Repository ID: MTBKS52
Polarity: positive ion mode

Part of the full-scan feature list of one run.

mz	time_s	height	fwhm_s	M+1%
156.972	1096	1.9e1	7	-
244.860	1096	1.8e1	8	-
130.014	1096	1.2e1	6	-
111.978	1097	6.1e1	7	-
115.973	1097	3.2e1	10	-
144.939	1097	1.6e1	5	-
117.938	1099	2.6e1	11	-
241.883	1099	1.9e1	10	-
111.022	1099	1.8e1	4	-
303.873	1099	1.9e1	5	-
114.971	1100	4.2e1	7	-
285.880	1100	8.0e0	3	-
107.956	1100	7.1e0	4	-
193.921	1101	4.5e1	5	-
234.946	1101	1.8e1	4	-
259.883	1102	2.3e1	4	-
140.959	1102	1.4e1	3	-
131.937	1102	7.1e0	3	-
409.753	1102	6.1e0	4	-
130.011	1102	8.1e0	4	-
193.918	1103	3.9e1	5	-
235.872	1103	1.4e1	5	-
153.945	1103	6.1e0	3	-
103.961	1104	9.5e0	5	-
187.962	1104	7.1e0	3	-
111.027	1105	2.1e1	4	-
126.974	1105	1.2e1	5	-
108.964	1105	8.1e0	3	-
246.859	1105	5.9e1	7	-
363.772	1106	1.9e1	5	-
100.513	1107	8.1e0	3	-
146.942	1108	1.8e1	3	-
138.976	1108	9.1e0	4	-
139.968	1108	5.4e1	7	-
142.966	1108	4.5e1	8	-
110.021	1109	9.1e0	3	-
112.019	1109	6.1e0	4	-
115.972	1109	1.5e1	4	-
408.762	1110	1.8e1	4	-
310.838	1110	1.5e1	5	-
163.946	1110	1.3e1	10	-
129.961	1110	8.1e0	7	-
276.886	1110	1.3e1	5	-
210.930	1110	1.0e1	3	-
146.936	1111	1.6e1	3	-
154.979	1112	2.4e1	3	-
130.016	1112	8.8e0	4	-
131.940	1113	8.4e0	9	-
102.019	1113	6.2e0	4	-
338.841	1113	2.0e1	4	-
256.886	1114	1.3e1	4	-
241.878	1115	1.4e1	4	-
142.962	1115	4.6e1	5	-
135.947	1116	2.1e1	6	-
139.965	1118	3.5e1	8	-
146.941	1119	2.9e1	9	-
130.009	1119	7.1e0	5	-
117.942	1119	3.7e1	29	-
193.922	1120	2.8e1	2	-
137.965	1120	8.1e0	8	-
114.976	1121	2.4e1	3	-
141.001	1122	8.4e0	4	-
236.938	1122	1.2e1	2	-
217.859	1123	9.1e0	6	-
101.975	1123	9.0e0	8	-
128.957	1124	5.0e1	7	-
145.936	1124	4.1e1	3	-
246.859	1124	2.4e1	3	-
107.957	1124	1.8e1	5	-
114.966	1124	1.5e1	4	-
453.754	1125	8.0e0	8	-
149.956	1125	6.1e0	4	-
338.833	1126	1.2e1	4	-
236.946	1126	7.1e0	5	-
112.956	1126	8.1e0	4	-
262.853	1127	9.1e0	4	-
139.969	1127	2.8e1	13	-
408.763	1127	1.3e1	8	-
114.975	1128	2.0e1	6	-
128.957	1129	4.2e1	2	-
275.880	1130	7.1e0	5	-
195.911	1131	1.0e1	4	-
186.961	1131	2.9e1	5	-
112.962	1132	9.1e0	6	-
145.935	1132	3.8e1	6	-
235.863	1132	1.2e1	7	-
140.964	1132	9.1e0	6	-
263.856	1133	1.4e1	4	-
414.722	1133	1.3e1	4	-
154.970	1133	9.6e0	7	-
141.009	1133	6.4e0	5	-
128.955	1134	4.2e1	13	-
143.963	1134	4.1e1	51	-
135.951	1134	2.9e1	26	-
131.938	1134	6.1e0	3	-
262.846	1134	6.1e0	4	-
111.973	1134	6.1e0	4	-
128.958	1134	3.9e1	4	-
135.947	1135	3.3e1	8	-
195.909	1136	1.2e1	4	-
117.939	1137	3.7e1	10	-
244.859	1137	6.1e0	3	-
146.938	1138	2.1e1	5	-
114.975	1138	1.7e1	4	-
106.995	1138	8.1e0	5	-
112.963	1139	1.1e1	6	-
139.967	1140	2.4e1	7	-
100.936	1141	1.9e1	10	-
102.019	1141	9.1e0	7	-
258.882	1144	2.6e1	6	-
107.957	1144	2.3e1	17	-
147.948	1144	7.1e0	3	-
235.859	1144	6.1e0	4	-
106.999	1144	9.1e0	7	-
135.951	1145	3.5e1	5	-
100.939	1145	2.3e1	15	-
142.968	1146	1.9e1	6	-
246.865	1146	1.6e1	6	-
159.967	1146	1.5e1	8	-
146.942	1147	2.7e1	17	-
408.751	1147	1.1e1	3	-
262.851	1148	1.0e1	3	-
135.948	1148	3.1e1	4	-
142.963	1149	1.7e1	5	-
114.972	1149	1.9e1	3	-
154.970	1150	7.1e0	3	-
145.933	1151	3.5e1	3	-
149.959	1151	8.1e0	4	-
186.957	1152	2.6e1	4	-
142.966	1152	2.5e1	4	-
139.970	1152	2.0e1	6	-
130.012	1155	6.1e0	4	-
114.970	1156	1.5e1	5	-
116.960	1156	6.4e0	4	-
135.949	1157	3.8e1	17	-
303.869	1157	1.1e1	2	-
117.941	1157	4.6e1	24	-
179.067	1157	7.1e0	3	-
262.858	1158	9.1e0	4	-
223.056	1158	6.1e0	4	-
142.964	1159	2.1e1	10	-
235.874	1159	9.6e0	8	-
145.955	1160	2.2e1	4	-
182.968	1161	1.5e1	5	-
130.012	1162	9.1e0	4	-
112.962	1163	8.1e0	5	-
141.003	1163	7.1e0	4	-
139.964	1164	1.2e1	5	-
262.851	1165	1.1e1	4	-
145.933	1166	3.6e1	4	-
114.973	1166	1.4e1	11	-
